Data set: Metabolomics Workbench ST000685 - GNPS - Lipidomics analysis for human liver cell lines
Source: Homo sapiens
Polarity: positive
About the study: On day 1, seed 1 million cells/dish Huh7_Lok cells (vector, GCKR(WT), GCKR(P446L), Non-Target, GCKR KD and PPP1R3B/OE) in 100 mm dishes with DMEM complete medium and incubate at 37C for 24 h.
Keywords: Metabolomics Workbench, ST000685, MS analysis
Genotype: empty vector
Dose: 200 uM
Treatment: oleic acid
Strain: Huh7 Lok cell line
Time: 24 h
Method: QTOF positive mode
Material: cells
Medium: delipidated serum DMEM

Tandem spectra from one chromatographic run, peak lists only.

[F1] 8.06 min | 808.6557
| m/z | rel. int. |
|---|---|
| 808.6609 | 999 |
| 749.5081 | 250 |
| 625.5151 | 198 |
| 184.0728 | 55 |
| 603.5340 | 50 |
| 749.6216 | 34 |
| 146.9811 | 29 |
| 625.6285 | 12 |
| 805.9636 | 11 |

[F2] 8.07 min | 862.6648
| m/z | rel. int. |
|---|---|
| 862.6769 | 999 |
| 679.5629 | 144 |
| 803.6093 | 141 |
| 803.5551 | 133 |
| 184.0722 | 128 |
| 326.3782 | 95 |
| 679.6187 | 76 |
| 677.6444 | 71 |
| 819.5253 | 54 |
| 721.6172 | 35 |
| 657.5840 | 30 |
| 812.6348 | 19 |
| 146.9804 | 18 |
| 761.5879 | 17 |
| 775.6093 | 15 |
| 537.4117 | 13 |
| 844.6202 | 11 |
| 343.1960 | 11 |

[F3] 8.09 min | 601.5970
| m/z | rel. int. |
|---|---|
| 566.5229 | 999 |
| 587.5496 | 735 |
| 313.2728 | 315 |
| 328.2932 | 303 |
| 314.2769 | 255 |
| 327.2896 | 236 |
| 584.5380 | 98 |
| 300.2612 | 49 |
| 564.7139 | 49 |
| 299.2611 | 47 |
| 341.3082 | 43 |
| 339.2882 | 42 |
| 95.0899 | 38 |
| 265.2737 | 36 |

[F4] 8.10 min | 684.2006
| m/z | rel. int. |
|---|---|
| 684.2040 | 999 |
| 429.0885 | 294 |
| 341.0175 | 143 |
| 355.0694 | 117 |
| 221.0832 | 49 |
| 397.3681 | 32 |
| 359.0270 | 31 |
| 281.0524 | 31 |
| 398.3713 | 31 |
| 207.0330 | 20 |
| 266.9987 | 16 |
| 295.1040 | 13 |
| 147.0649 | 13 |
| 489.0616 | 12 |
| 400.9842 | 12 |
| 299.0634 | 10 |

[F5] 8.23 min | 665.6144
| m/z | rel. int. |
|---|---|
| 630.5543 | 999 |
| 340.2934 | 205 |
| 339.2897 | 181 |
| 648.5642 | 149 |
| 366.3088 | 147 |
| 365.3054 | 119 |

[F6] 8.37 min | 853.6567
| m/z | rel. int. |
|---|---|
| 853.6541 | 999 |
| 712.6286 | 244 |
| 794.5806 | 136 |
| 711.6262 | 16 |
| 423.3808 | 15 |
| 424.3835 | 13 |
| 793.5269 | 13 |
| 184.0734 | 13 |
| 670.5914 | 11 |

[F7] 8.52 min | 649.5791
| m/z | rel. int. |
|---|---|
| 649.5776 | 999 |
| 631.6224 | 769 |
| 264.2687 | 199 |
| 631.5651 | 151 |
| 265.2716 | 150 |
| 367.3212 | 116 |
| 339.2896 | 78 |
| 613.6119 | 66 |
| 282.2795 | 32 |
| 557.5306 | 29 |
| 601.6121 | 26 |

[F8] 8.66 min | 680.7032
| m/z | rel. int. |
|---|---|
| 680.6995 | 999 |
| 662.6794 | 268 |
| 645.5798 | 152 |
| 88.1125 | 139 |
| 663.4532 | 138 |
| 593.5969 | 56 |
| 339.2888 | 39 |
| 607.3910 | 35 |
| 381.3373 | 35 |
| 367.3212 | 31 |
| 353.3041 | 26 |
| 551.3295 | 26 |
| 663.5911 | 25 |
| 495.2666 | 22 |
| 327.2877 | 21 |
| 381.2990 | 19 |
| 294.3157 | 18 |
| 312.3289 | 16 |
| 393.3372 | 15 |
| 526.4347 | 14 |
| 355.3202 | 13 |
| 652.5773 | 12 |

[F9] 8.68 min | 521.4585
| m/z | rel. int. |
|---|---|
| 521.4550 | 999 |
| 95.0858 | 17 |
| 57.0710 | 12 |
| 121.1015 | 12 |
| 55.0567 | 10 |
| 135.1229 | 9 |
| 109.1027 | 8 |
| 503.3997 | 6 |
| 93.0690 | 5 |

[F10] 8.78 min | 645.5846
| m/z | rel. int. |
|---|---|
| 645.5816 | 999 |
| 627.6271 | 104 |
| 277.2727 | 36 |
| 278.2832 | 33 |
| 276.2689 | 29 |
| 262.2527 | 29 |
| 525.9118 | 28 |
| 363.2993 | 22 |
| 265.2744 | 22 |
| 615.6274 | 18 |
| 233.2269 | 17 |
| 280.2586 | 17 |
| 264.2675 | 16 |
| 279.2903 | 15 |
| 290.2827 | 15 |
| 627.4957 | 14 |
| 263.2558 | 14 |
| 339.2977 | 14 |
| 247.2484 | 12 |
| 294.2819 | 11 |
| 643.4559 | 9 |
| 643.4907 | 9 |

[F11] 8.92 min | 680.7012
| m/z | rel. int. |
|---|---|
| 680.6961 | 999 |
| 672.6232 | 587 |
| 662.6802 | 330 |
| 663.4550 | 209 |
| 88.1122 | 104 |
| 607.3906 | 62 |
| 551.3276 | 55 |
| 593.5988 | 39 |
| 495.2695 | 37 |
| 312.3268 | 29 |
| 368.3893 | 28 |
| 678.5068 | 28 |

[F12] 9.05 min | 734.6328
| m/z | rel. int. |
|---|---|
| 734.6258 | 999 |
| 184.0722 | 399 |
| 409.3298 | 206 |
| 629.5475 | 193 |
| 435.3456 | 127 |
| 465.3923 | 125 |
| 437.3596 | 72 |
| 491.4067 | 58 |
| 717.6052 | 56 |
| 463.3793 | 55 |
| 601.5137 | 35 |
| 545.4573 | 35 |
| 517.4274 | 33 |
| 575.5076 | 28 |
| 265.2518 | 25 |
| 657.5658 | 22 |
| 185.0787 | 19 |
| 547.4763 | 19 |
| 603.5298 | 17 |
| 716.7260 | 16 |
| 411.3484 | 15 |
| 573.4855 | 14 |

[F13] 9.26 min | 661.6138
| m/z | rel. int. |
|---|---|
| 292.2991 | 999 |
| 293.3025 | 832 |
| 643.6553 | 516 |
| 310.3100 | 144 |
| 311.3127 | 141 |
| 264.2679 | 131 |
| 265.2714 | 104 |
| 280.2993 | 86 |
| 377.3962 | 85 |
| 631.6548 | 73 |
| 281.3028 | 66 |
| 376.3954 | 52 |
| 369.3921 | 36 |
| 368.3885 | 30 |

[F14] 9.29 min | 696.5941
| m/z | rel. int. |
|---|---|
| 696.5955 | 999 |
| 661.6112 | 277 |
| 397.3671 | 70 |
| 339.2881 | 66 |
| 664.6470 | 33 |
| 425.4005 | 28 |
| 423.3816 | 17 |
| 313.2689 | 15 |
| 581.5403 | 15 |
| 311.2588 | 14 |
| 311.2920 | 13 |
| 679.6131 | 11 |
| 694.3478 | 10 |

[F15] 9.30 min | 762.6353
| m/z | rel. int. |
|---|---|
| 491.4088 | 999 |
| 680.6204 | 780 |
| 519.4407 | 735 |
| 547.4734 | 512 |
| 184.0725 | 475 |
| 465.3953 | 427 |
| 463.3766 | 392 |
| 575.5032 | 297 |
| 493.4228 | 215 |
| 545.4555 | 201 |
| 601.5197 | 145 |
| 573.4868 | 126 |
| 517.4263 | 111 |
| 185.0765 | 97 |
| 629.5515 | 88 |
| 437.3620 | 88 |
| 745.6339 | 84 |
| 521.4553 | 82 |
| 311.2564 | 65 |
| 237.2211 | 47 |
| 702.6025 | 47 |
| 283.2259 | 41 |

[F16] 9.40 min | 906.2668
| m/z | rel. int. |
|---|---|
| 906.2607 | 999 |
| 429.0886 | 205 |
| 355.0696 | 135 |
| 603.5349 | 72 |
| 341.0178 | 43 |
| 577.5197 | 43 |
| 281.0505 | 38 |
| 221.0832 | 34 |
| 605.5423 | 30 |
| 871.7513 | 29 |
| 604.5376 | 28 |
| 855.7447 | 20 |
| 503.1074 | 19 |
| 589.5163 | 19 |
| 295.1030 | 16 |
| 575.5042 | 16 |
| 888.7549 | 15 |
| 889.2335 | 14 |
| 624.5058 | 13 |
| 415.0374 | 13 |
| 551.5037 | 11 |
| 573.4874 | 11 |

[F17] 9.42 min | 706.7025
| m/z | rel. int. |
|---|---|
| 706.7084 | 999 |
| 688.6931 | 589 |
| 184.0726 | 197 |
| 606.6554 | 70 |
| 670.6833 | 55 |
| 340.3555 | 46 |
| 322.3439 | 40 |
| 688.5696 | 22 |
| 358.3681 | 22 |
| 526.8957 | 20 |
| 704.3395 | 19 |
| 647.5480 | 19 |

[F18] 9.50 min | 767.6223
| m/z | rel. int. |
|---|---|
| 767.6167 | 999 |
| 495.4315 | 52 |
| 626.5220 | 38 |
| 494.4261 | 33 |
| 496.4371 | 29 |
| 550.4807 | 28 |
| 549.4777 | 25 |
| 750.6709 | 21 |
| 467.3988 | 20 |
| 515.4055 | 15 |
| 468.4045 | 14 |
| 493.4226 | 14 |
| 523.4641 | 13 |
| 577.5187 | 12 |
| 522.4590 | 12 |
| 548.4725 | 10 |
| 604.5398 | 10 |
| 724.4898 | 9 |
| 519.4439 | 9 |
| 521.4409 | 8 |
| 524.4623 | 8 |
| 522.4316 | 6 |

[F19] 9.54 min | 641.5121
| m/z | rel. int. |
|---|---|
| 641.5131 | 999 |
| 339.2876 | 21 |
| 365.3033 | 18 |
| 353.2677 | 12 |
| 284.2662 | 10 |
| 363.2897 | 9 |
| 639.4720 | 9 |
| 279.2301 | 9 |
| 339.3011 | 9 |
| 321.2336 | 9 |
| 301.2550 | 8 |
| 169.1622 | 8 |

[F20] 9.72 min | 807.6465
| m/z | rel. int. |
|---|---|
| 807.6474 | 999 |
| 555.4391 | 19 |
| 535.4667 | 19 |
| 524.5263 | 13 |
| 624.5040 | 13 |
| 748.4933 | 12 |
| 563.4938 | 12 |
| 789.7773 | 12 |
| 508.4359 | 12 |
| 548.4698 | 11 |
| 523.5230 | 11 |
| 536.4646 | 10 |
| 534.4612 | 9 |
| 507.4291 | 9 |
| 547.4663 | 8 |
| 525.5358 | 8 |
| 521.4485 | 8 |
| 541.5275 | 8 |
| 184.0745 | 8 |
| 533.4522 | 7 |
| 564.4951 | 6 |
| 509.4427 | 6 |

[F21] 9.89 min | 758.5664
| m/z | rel. int. |
|---|---|
| 758.5688 | 999 |
| 184.0727 | 241 |

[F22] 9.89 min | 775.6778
| m/z | rel. int. |
|---|---|
| 775.6810 | 999 |
| 521.4575 | 130 |
| 549.4863 | 66 |
| 547.4747 | 55 |
| 493.4259 | 51 |
| 184.0721 | 41 |
| 575.5012 | 36 |
| 519.4402 | 35 |
| 757.6700 | 31 |
| 715.4637 | 18 |
| 495.4442 | 17 |
| 577.5194 | 16 |
| 257.2107 | 13 |
| 313.2739 | 10 |
| 285.2451 | 10 |
| 523.4708 | 9 |
| 311.2575 | 9 |
| 445.2038 | 8 |
| 501.4688 | 7 |
| 773.1917 | 7 |
| 473.4382 | 7 |
| 617.5139 | 6 |

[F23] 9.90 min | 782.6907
| m/z | rel. int. |
|---|---|
| 537.4783 | 999 |
| 551.4934 | 908 |
| 550.4922 | 723 |
| 511.4621 | 701 |
| 523.4632 | 678 |
| 510.4608 | 670 |
| 509.4483 | 660 |
| 482.4287 | 579 |
| 536.4733 | 563 |
| 522.4590 | 551 |
| 565.5056 | 514 |
| 483.4307 | 490 |
| 508.4430 | 436 |
| 723.4937 | 411 |
| 184.0731 | 308 |
| 564.5059 | 274 |
| 599.5028 | 226 |
| 549.4881 | 186 |
| 481.4270 | 180 |
| 495.4330 | 171 |
| 535.4704 | 151 |
| 577.5184 | 151 |

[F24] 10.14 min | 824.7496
| m/z | rel. int. |
|---|---|
| 824.7506 | 999 |
| 551.4935 | 196 |
| 552.4974 | 195 |
| 550.4861 | 119 |
| 553.4990 | 116 |
| 524.4683 | 111 |
| 578.5173 | 81 |
| 523.4625 | 76 |
| 525.4684 | 75 |
| 579.5198 | 73 |
| 608.6714 | 62 |
| 549.4787 | 55 |
| 577.5084 | 51 |
| 580.5312 | 43 |
| 581.5325 | 39 |
| 522.4613 | 38 |
| 526.4811 | 36 |
| 807.7279 | 28 |
| 576.5092 | 27 |
| 607.5480 | 21 |
| 527.4827 | 21 |
| 352.3932 | 19 |

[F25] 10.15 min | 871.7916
| m/z | rel. int. |
|---|---|
| 602.5220 | 999 |
| 574.4902 | 527 |
| 601.5184 | 459 |
| 548.4751 | 434 |
| 572.4747 | 332 |
| 854.7317 | 289 |
| 573.4865 | 284 |
| 604.5367 | 264 |
| 547.4715 | 256 |
| 600.5057 | 226 |
| 571.4712 | 157 |
| 628.5381 | 127 |
| 603.5338 | 126 |
| 599.5015 | 106 |
| 550.4910 | 100 |
| 339.2888 | 94 |
| 576.5067 | 67 |
| 549.4874 | 65 |
| 836.7218 | 61 |
| 340.2926 | 56 |
| 546.4587 | 54 |
| 598.4908 | 50 |

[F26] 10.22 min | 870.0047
| m/z | rel. int. |
|---|---|
| 547.4720 | 999 |
| 601.5176 | 986 |
| 597.4863 | 202 |
| 853.7271 | 175 |
| 313.2735 | 142 |
| 603.5321 | 112 |
| 573.4853 | 93 |
| 571.4725 | 78 |
| 289.2510 | 76 |
| 233.1894 | 53 |
| 271.2421 | 48 |
| 599.5034 | 47 |
| 851.7421 | 39 |
| 309.2422 | 38 |
| 835.7101 | 38 |
| 627.5328 | 34 |

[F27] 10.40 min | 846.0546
| m/z | rel. int. |
|---|---|
| 575.4998 | 999 |
| 563.4991 | 808 |
| 577.5165 | 732 |
| 547.4672 | 714 |
| 603.5320 | 505 |
| 573.4855 | 327 |
| 549.4852 | 311 |
| 591.5316 | 289 |
| 339.2872 | 160 |
| 829.7341 | 95 |
| 265.2511 | 88 |
| 564.4985 | 83 |
| 827.7410 | 83 |
| 661.6129 | 64 |
| 828.7424 | 59 |
| 501.4701 | 56 |
| 523.4720 | 55 |
| 576.4990 | 54 |
| 604.5342 | 51 |
| 299.2588 | 50 |
| 601.5197 | 46 |
| 313.2771 | 44 |

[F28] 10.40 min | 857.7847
| m/z | rel. int. |
|---|---|
| 575.5025 | 999 |
| 603.5338 | 584 |
| 839.7481 | 347 |
| 601.5182 | 301 |
| 577.5178 | 129 |
| 339.2896 | 113 |
| 527.4812 | 85 |
| 629.5471 | 81 |
| 313.2729 | 61 |
| 501.4667 | 56 |
| 545.4916 | 56 |
| 265.2523 | 54 |
| 854.9935 | 53 |
| 549.4861 | 47 |

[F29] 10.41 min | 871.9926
| m/z | rel. int. |
|---|---|
| 603.5319 | 999 |
| 573.4848 | 717 |
| 549.4875 | 369 |
| 601.5171 | 324 |
| 575.5029 | 272 |
| 855.7413 | 150 |
| 599.5043 | 123 |
| 853.7588 | 116 |
| 869.7464 | 92 |
| 602.5192 | 84 |
| 629.5502 | 81 |
| 548.4751 | 80 |
| 339.2870 | 78 |
| 615.5276 | 75 |
| 547.4728 | 73 |
| 564.5141 | 70 |
| 289.2512 | 70 |
| 313.2711 | 66 |
| 184.0725 | 64 |
| 577.5188 | 57 |
| 589.5075 | 51 |
| 854.7543 | 48 |

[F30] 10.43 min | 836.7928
| m/z | rel. int. |
|---|---|
| 563.5035 | 999 |
| 537.4880 | 895 |
| 577.5197 | 737 |
| 549.4879 | 334 |
| 565.5191 | 227 |
| 551.5031 | 172 |
| 591.5352 | 166 |
| 535.4713 | 43 |
